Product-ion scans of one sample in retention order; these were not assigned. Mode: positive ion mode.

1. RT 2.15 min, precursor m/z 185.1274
{"mz_array": [185.1259, 116.9943, 133.9369, 163.1073, 181.8808, 163.9363, 166.0972], "intensity_array": [100, 22, 16, 15, 14, 12, 9]}

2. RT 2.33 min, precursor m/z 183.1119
{"mz_array": [183.1121, 159.9708, 165.0899, 166.1007, 160.9758, 169.0571, 109.0749, 113.0610, 121.0741], "intensity_array": [100, 47, 46, 35, 35, 33, 30, 29, 28]}

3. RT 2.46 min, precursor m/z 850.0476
{"mz_array": [808.0003, 850.0486, 675.9802, 808.9936, 319.9038, 245.9326, 808.9215, 655.9760, 807.8141, 256.9676, 227.9327, 243.9481, 810.0007, 359.9559, 543.9784, 807.9015, 248.9197, 563.9714, 695.9992, 834.9866, 248.9016, 258.9566, 227.0022, 767.9731, 247.9321, 211.1424, 237.9331, 259.9370, 278.9567, 298.9057, 431.9388, 831.1287, 364.7878, 627.9661, 653.2978, 583.9572], "intensity_array": [100, 40, 16, 14, 6, 5, 5, 5, 5, 5, 4, 4, 4, 4, 4, 4, 4, 3, 3, 3, 3, 3, 3, 3, 3, 3, 3, 3, 3, 3, 2, 2, 2, 2, 2, 2]}

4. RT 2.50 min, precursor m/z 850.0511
{"mz_array": [807.9943, 850.0482, 809.0038, 675.9819, 563.9628, 543.9597, 676.9874, 808.9076, 807.8304, 431.9582, 391.9315, 319.9261, 237.9763, 245.9333, 118.0877, 299.9301, 523.9464, 227.9193, 197.1392, 655.7802, 682.9688, 233.9440, 247.0185, 359.9485, 656.9794, 452.8716, 224.0934, 675.9092, 810.0200, 268.1115, 583.9414, 429.9300, 248.8963, 297.9544, 246.9112, 247.9306], "intensity_array": [100, 29, 19, 17, 10, 8, 5, 5, 5, 4, 4, 4, 4, 4, 4, 4, 4, 3, 3, 3, 3, 3, 3, 3, 3, 3, 3, 3, 3, 3, 3, 3, 3, 3, 2, 2]}

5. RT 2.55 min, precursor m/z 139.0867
{"mz_array": [139.0883, 92.0589, 122.0858, 121.0751, 110.0681, 121.0483, 115.9763, 127.9030], "intensity_array": [100, 17, 16, 14, 11, 10, 9, 6]}

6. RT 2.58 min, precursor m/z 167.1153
{"mz_array": [167.1183, 163.0120, 131.9731, 162.0005, 125.0862, 139.1197], "intensity_array": [100, 30, 16, 14, 7, 5]}

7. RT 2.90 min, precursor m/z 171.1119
{"mz_array": [171.1117, 104.4016], "intensity_array": [100, 5]}

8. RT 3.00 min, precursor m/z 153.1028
{"mz_array": [147.0260, 135.0882, 136.0802], "intensity_array": [100, 58, 49]}

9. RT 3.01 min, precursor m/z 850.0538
{"mz_array": [808.0050, 850.0433, 808.9881, 809.0068, 675.9674, 563.9645, 693.9964, 543.9636, 299.9250, 563.9213, 675.9303, 423.0089, 431.9425, 359.9423, 167.9264, 339.9441, 809.9989, 412.0251, 411.9416, 319.9018, 808.8585, 451.9435, 355.9597, 360.9823, 655.9862, 848.0146, 155.9783, 197.1308, 259.9225, 219.1122, 249.9082, 695.9368, 368.9570, 523.9249, 807.8509, 256.9792], "intensity_array": [100, 35, 16, 16, 8, 7, 6, 6, 5, 5, 5, 5, 4, 4, 4, 4, 4, 4, 4, 4, 3, 3, 3, 3, 3, 3, 3, 3, 3, 3, 3, 3, 3, 3, 3, 3]}

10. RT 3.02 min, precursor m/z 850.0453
{"mz_array": [807.9995, 850.0501, 675.9811, 808.9795, 809.0164, 583.9781, 227.9218, 157.0788, 635.9398, 243.9475, 245.9258, 369.9837, 810.0275, 183.9511, 656.9516, 436.9582, 420.9394, 319.9120, 228.9146, 668.0342, 339.9238, 439.9879, 807.8071, 255.9525, 359.9543, 543.9248, 674.8453, 221.9412, 248.9204, 807.7129, 295.9144, 459.0571, 675.9214, 809.9595, 432.9264, 563.9542], "intensity_array": [100, 39, 15, 14, 12, 8, 7, 6, 5, 5, 5, 5, 5, 5, 5, 5, 5, 4, 4, 4, 4, 4, 4, 4, 4, 4, 4, 4, 4, 3, 3, 3, 3, 3, 3, 3]}

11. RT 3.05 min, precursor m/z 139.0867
{"mz_array": [139.0843, 121.0782, 109.0763, 120.0346, 96.0723], "intensity_array": [100, 36, 11, 9, 9]}

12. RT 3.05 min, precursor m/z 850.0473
{"mz_array": [808.0034, 850.0349, 809.0205, 675.9897, 675.9573, 563.9622, 807.8898, 543.9731, 359.9525, 227.9298, 810.0225, 175.9874, 319.9419, 391.9353, 232.9230, 563.9272, 375.1863, 809.9887, 256.1256, 565.9408, 431.9428, 223.9425, 583.9617, 790.9948, 406.7206, 656.0046, 677.0013, 807.7483, 228.9061, 431.8903, 248.8996, 248.8815, 219.1019, 193.1357, 472.9511, 486.0239], "intensity_array": [100, 33, 18, 14, 10, 10, 8, 8, 7, 6, 6, 6, 6, 5, 5, 5, 5, 5, 5, 5, 5, 4, 4, 4, 4, 4, 4, 4, 4, 4, 4, 4, 4, 4, 3, 3]}

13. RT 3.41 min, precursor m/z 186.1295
{"mz_array": [163.1151, 168.0891, 186.1330, 181.1257, 181.9506, 163.8354, 143.9877, 163.0947, 163.1715], "intensity_array": [100, 86, 61, 52, 48, 47, 36, 34, 12]}

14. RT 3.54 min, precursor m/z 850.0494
{"mz_array": [807.9997, 850.0487, 809.0067, 675.9961, 543.9534, 675.9701, 359.9424, 563.9630, 339.9420, 357.9496, 676.9803, 212.9180, 248.9100, 228.9047, 299.9228, 257.9468, 655.9705, 636.9646, 544.9237, 322.9301, 404.9389, 543.8934, 563.9128, 227.9105, 523.9590, 173.9821, 409.9330, 758.1127, 319.9431, 359.9133, 469.9750, 564.9811, 460.9487, 675.8964, 810.0077, 320.9225], "intensity_array": [100, 50, 18, 13, 10, 10, 8, 8, 6, 6, 6, 5, 5, 5, 4, 4, 4, 4, 4, 4, 4, 4, 4, 4, 4, 3, 3, 3, 3, 3, 3, 3, 3, 3, 3, 3]}

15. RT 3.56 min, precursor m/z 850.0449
{"mz_array": [808.0006, 850.0451, 675.9785, 809.0050, 655.9530, 543.9537, 388.9738, 563.9572, 299.9321, 451.9527, 808.9449, 227.9278, 236.9622, 246.9266, 453.9684, 159.0048, 165.9396, 231.9289, 271.9312, 256.9566, 412.8410, 695.9606, 321.9227, 628.9680, 578.0898, 348.9704, 357.9366, 226.9091, 340.9146, 807.8277, 328.9050, 807.6758, 253.9785, 391.9453, 788.9768, 807.8719], "intensity_array": [100, 31, 12, 12, 8, 7, 7, 7, 6, 6, 6, 5, 5, 5, 5, 4, 4, 4, 4, 4, 4, 4, 3, 3, 3, 3, 3, 3, 3, 3, 3, 3, 3, 3, 3, 3]}

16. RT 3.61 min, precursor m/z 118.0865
{"mz_array": [118.0858, 117.9513, 118.1206], "intensity_array": [100, 15, 4]}

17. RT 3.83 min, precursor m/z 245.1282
{"mz_array": [245.1248, 159.0874, 189.1407, 148.0135, 181.0978, 118.0842, 209.1962, 124.8688], "intensity_array": [100, 18, 17, 14, 13, 9, 8, 3]}

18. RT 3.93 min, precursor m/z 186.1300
{"mz_array": [186.1284, 163.1111, 164.1197, 181.1248, 115.1226, 157.1259, 164.1002, 108.9611, 146.9417, 161.9664, 135.1137, 97.0422, 145.1006, 146.1141], "intensity_array": [100, 46, 31, 29, 23, 18, 16, 15, 15, 14, 14, 11, 10, 9]}

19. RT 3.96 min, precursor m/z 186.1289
{"mz_array": [163.1155, 186.1291, 163.0899, 145.0972, 171.1017, 143.1066, 127.0928, 181.1162, 122.0677, 143.0800, 116.9943, 169.0790, 143.9918, 164.1205, 183.1320, 184.0912, 98.9865, 114.0877], "intensity_array": [100, 92, 36, 26, 19, 19, 18, 16, 16, 16, 15, 15, 15, 15, 15, 13, 12, 12]}

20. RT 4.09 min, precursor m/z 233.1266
{"mz_array": [218.1080, 205.1027, 117.0708, 229.9750, 204.0972, 203.0891, 105.0675, 205.0823, 198.0919, 215.0798, 211.9842], "intensity_array": [100, 99, 91, 61, 56, 44, 43, 37, 28, 19, 12]}

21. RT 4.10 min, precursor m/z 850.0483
{"mz_array": [808.0007, 850.0485, 808.9960, 431.9539, 451.9491, 655.9794, 675.9818, 299.9233, 543.9486, 348.9727, 807.7966, 789.9896, 693.9816, 810.0356, 173.9860, 227.9369, 234.9643, 346.9928, 319.9038, 543.9957, 243.9340, 290.9233, 256.9498, 334.8813, 762.1611, 391.0264, 298.0245, 523.9318, 694.0277, 228.9166, 237.9660, 304.9394, 225.9218, 339.9420, 523.9635, 389.9342], "intensity_array": [100, 45, 24, 16, 13, 11, 11, 9, 8, 7, 7, 6, 6, 6, 5, 5, 5, 4, 4, 4, 4, 4, 4, 4, 4, 4, 4, 4, 4, 4, 4, 4, 4, 4, 4, 3]}

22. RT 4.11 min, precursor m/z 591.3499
{"mz_array": [278.1877, 279.1864, 233.1304, 179.0786, 234.1166, 278.1261, 342.0674, 469.8389, 279.0758, 280.1769, 205.1046, 405.0356, 219.1029, 286.8196, 220.9438, 191.0875, 203.0852, 204.0952, 400.0460, 194.1047, 272.9385, 278.8533, 191.0533, 235.0682, 453.9153, 218.0964, 428.1753, 192.0925, 283.8326, 328.8326], "intensity_array": [100, 23, 11, 6, 5, 4, 4, 4, 3, 3, 3, 3, 3, 3, 3, 3, 3, 2, 2, 2, 2, 2, 2, 2, 2, 2, 2, 1, 1, 1]}

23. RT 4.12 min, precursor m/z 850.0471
{"mz_array": [807.9992, 850.0512, 809.0005, 675.9844, 675.9423, 655.9739, 563.9286, 431.9465, 676.9930, 392.9425, 496.0225, 254.9661, 228.8735, 297.9342, 543.9804, 221.8909, 247.9458, 618.7180, 563.9789, 695.9784, 228.9095, 319.8060, 229.9178, 308.7679, 421.9763, 807.7496, 523.9675, 357.9407, 388.9877, 227.9237, 299.9206, 359.9642, 409.9362, 249.9111, 478.1071, 583.9728], "intensity_array": [100, 39, 38, 18, 11, 8, 7, 7, 7, 7, 7, 7, 6, 6, 5, 5, 5, 5, 5, 5, 5, 5, 5, 5, 5, 5, 4, 4, 4, 4, 4, 4, 4, 4, 4, 4]}

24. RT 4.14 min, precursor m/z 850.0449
{"mz_array": [808.0018, 850.0374, 675.9875, 563.9585, 808.9908, 299.9331, 319.9308, 808.9183, 173.9825, 655.9561, 391.9390, 552.0150, 675.8722, 298.8922, 188.9268, 808.6803, 677.9933, 451.9591, 697.0070, 583.9783, 543.9454, 233.1256, 172.0411, 437.2600, 810.0197, 431.9196, 175.9872, 389.0046, 544.0151, 245.9006, 766.9663, 227.9319, 248.9142, 267.9930, 208.9770, 295.8663], "intensity_array": [100, 36, 12, 10, 9, 6, 5, 4, 4, 4, 3, 3, 3, 3, 3, 3, 3, 3, 3, 3, 3, 3, 3, 3, 3, 2, 2, 2, 2, 2, 2, 2, 2, 2, 2, 2]}

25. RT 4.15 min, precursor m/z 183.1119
{"mz_array": [183.1116, 165.0916, 123.0810, 159.9744, 181.0872, 141.9633, 97.9708, 157.1328, 143.9984, 141.9289], "intensity_array": [100, 32, 19, 19, 17, 16, 13, 11, 10, 10]}

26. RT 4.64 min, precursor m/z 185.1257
{"mz_array": [109.0915, 153.9631, 137.0902, 143.9600, 127.0937, 160.9250], "intensity_array": [100, 100, 86, 86, 80, 78]}

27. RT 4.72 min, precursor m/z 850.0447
{"mz_array": [808.0037, 850.0574, 808.9857, 675.9847, 449.9584, 694.0012, 359.9489, 563.9559, 809.0422, 543.9316, 248.9133, 236.9566, 391.9140, 183.0238, 268.0057, 543.9799, 677.9486, 552.0125, 655.9843, 319.9349, 471.9601, 809.9880, 523.9543, 227.9228, 336.9383, 472.6811, 250.9213, 479.9855, 656.9670, 237.9699, 441.9932, 470.9428, 431.9275, 807.8368, 155.9601, 267.9077], "intensity_array": [100, 26, 16, 15, 9, 8, 7, 6, 6, 6, 6, 6, 5, 5, 5, 5, 5, 5, 5, 5, 4, 4, 4, 4, 4, 4, 4, 4, 4, 4, 4, 4, 4, 4, 4, 4]}

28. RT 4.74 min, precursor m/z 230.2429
{"mz_array": [230.2457, 85.0901, 212.9932, 181.0938, 113.9646], "intensity_array": [100, 15, 12, 10, 5]}

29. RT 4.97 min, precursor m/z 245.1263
{"mz_array": [187.1026, 185.1274, 120.0717, 240.9059], "intensity_array": [100, 49, 48, 16]}

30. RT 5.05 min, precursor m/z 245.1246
{"mz_array": [245.1236, 172.1129, 191.1812, 197.1273, 207.1004, 203.0275], "intensity_array": [100, 14, 12, 12, 11, 5]}

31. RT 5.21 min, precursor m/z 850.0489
{"mz_array": [808.0015, 850.0444, 675.9957, 319.9359, 807.9139, 808.9941, 543.9548, 451.9617, 523.9692, 675.9423, 810.0127, 299.9193, 409.9477, 431.9034, 508.2644, 225.9128, 471.9596, 471.8897, 695.9868, 256.9590, 635.9348, 676.9984, 348.9705, 345.9124, 418.8959, 300.9226, 267.1045, 332.9799, 175.9710, 227.9297, 563.9639, 644.9857, 677.9949, 584.9187, 694.0120, 372.1633], "intensity_array": [100, 26, 21, 18, 12, 10, 7, 6, 5, 5, 5, 5, 4, 4, 4, 4, 4, 4, 4, 4, 4, 4, 4, 4, 4, 4, 3, 3, 3, 3, 3, 3, 3, 3, 3, 3]}

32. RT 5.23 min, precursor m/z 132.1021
{"mz_array": [132.1000, 86.1008], "intensity_array": [100, 34]}

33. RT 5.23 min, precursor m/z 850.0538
{"mz_array": [808.0021, 850.0581, 808.9915, 675.9832, 807.8527, 236.9674, 248.9162, 319.9261, 245.9304, 584.0126, 676.9747, 319.3415, 341.9341, 313.2157, 471.9458, 254.9749, 810.0001, 236.9109, 342.9279, 219.1130, 352.2512, 460.9798, 175.9899, 177.9857, 808.9321, 470.9249, 409.9343, 676.8710, 263.0315, 431.9443, 698.0964, 269.9067, 411.9047, 524.0155, 451.9522, 656.9885], "intensity_array": [100, 37, 27, 19, 11, 10, 9, 8, 7, 7, 7, 7, 6, 6, 6, 6, 6, 5, 5, 5, 5, 5, 5, 5, 5, 5, 5, 5, 5, 5, 5, 4, 4, 4, 4, 4]}

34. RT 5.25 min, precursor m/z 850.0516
{"mz_array": [807.9954, 850.0484, 675.9773, 655.9523, 563.9794, 809.0015, 543.9581, 807.8343, 299.9315, 583.9739, 227.8382, 391.9251, 321.9413, 301.9501, 295.1534, 368.9216, 807.8918, 245.9368, 241.0220, 328.2005, 219.0609, 319.8917, 671.1619, 676.9515, 656.9404, 339.9453, 360.9389, 469.9738, 129.0508, 208.8434, 588.9009, 591.9023, 441.9185, 641.0037, 560.9426, 446.9153], "intensity_array": [100, 64, 35, 14, 13, 13, 11, 11, 10, 9, 8, 8, 7, 7, 7, 6, 6, 6, 6, 6, 6, 6, 6, 6, 6, 6, 6, 5, 5, 5, 5, 5, 5, 5, 5, 5]}

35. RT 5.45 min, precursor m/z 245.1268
{"mz_array": [245.1240, 226.1913, 168.0334, 126.0788, 120.0859, 204.0192], "intensity_array": [100, 31, 28, 23, 22, 13]}

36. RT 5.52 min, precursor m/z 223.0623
{"mz_array": [223.0639, 169.0905, 154.9434, 209.0052, 191.0008, 207.0242], "intensity_array": [100, 17, 16, 15, 11, 11]}

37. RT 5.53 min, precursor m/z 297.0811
{"mz_array": [279.2325, 283.0248, 165.1186, 239.2367, 265.9753, 237.0831, 248.9764, 240.2356, 253.0637, 266.9776, 284.0293], "intensity_array": [100, 52, 48, 48, 43, 37, 33, 28, 28, 22, 18]}

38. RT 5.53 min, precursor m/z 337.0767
{"mz_array": [337.0743, 331.2089, 313.0988, 261.9306, 315.1348], "intensity_array": [100, 12, 12, 10, 5]}

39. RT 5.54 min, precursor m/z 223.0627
{"mz_array": [223.0594, 207.0360, 209.0292, 115.0370, 200.9682], "intensity_array": [100, 25, 18, 17, 16]}

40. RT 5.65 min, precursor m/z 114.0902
{"mz_array": [114.0939, 113.9623], "intensity_array": [100, 16]}

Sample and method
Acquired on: maXis
Run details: run type: blank
Data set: Staphylococcus healthy skin isolates
Accession: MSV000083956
